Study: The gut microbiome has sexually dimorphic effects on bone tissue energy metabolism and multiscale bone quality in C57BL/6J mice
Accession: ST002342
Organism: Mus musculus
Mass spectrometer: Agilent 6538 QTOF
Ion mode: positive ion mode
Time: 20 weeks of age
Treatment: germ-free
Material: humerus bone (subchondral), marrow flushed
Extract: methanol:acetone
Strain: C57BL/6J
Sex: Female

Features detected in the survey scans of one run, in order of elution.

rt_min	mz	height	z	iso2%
22.37	317.116	1.4e3	-	-
22.39	213.139	2.3e3	-	-
22.39	161.013	2.0e3	-	-
22.39	252.871	2.0e3	-	-
22.39	563.812	1.5e3	-	-
22.41	245.133	3.2e3	-	-
22.41	161.101	2.3e3	-	-
22.43	550.620	4.7e3	1	-
22.43	124.241	3.3e3	-	-
22.43	259.108	3.2e3	-	-
22.43	369.880	2.0e3	-	-
22.43	122.160	1.7e3	-	-
22.46	273.160	2.2e3	-	-
22.48	289.155	3.2e3	-	-
22.48	262.129	1.7e3	-	-
22.50	124.260	3.2e3	-	-
22.50	462.870	2.6e3	-	-
22.53	522.586	2.3e3	-	-
22.55	505.852	3.1e3	-	-
22.55	625.854	2.6e3	-	-
22.57	447.894	4.0e3	-	-
22.57	478.838	2.5e3	-	-
22.57	116.102	2.4e3	-	-
22.59	379.913	3.2e3	-	-
22.62	133.956	2.5e3	-	-
22.62	311.923	2.3e3	-	-
22.62	175.030	2.2e3	-	-
22.62	282.277	2.1e3	-	-
22.64	489.882	2.7e3	-	-
22.64	268.257	2.0e3	-	-
22.64	124.380	1.7e3	-	-
22.66	641.825	3.0e3	-	-
22.66	546.823	2.8e3	-	-
22.68	162.992	3.4e3	-	-
22.68	447.901	3.4e3	-	-
22.68	437.867	3.1e3	-	-
22.68	709.819	3.0e3	-	-
22.68	573.840	2.5e3	-	-
22.68	557.874	2.4e3	-	-
22.68	217.077	2.3e3	-	-
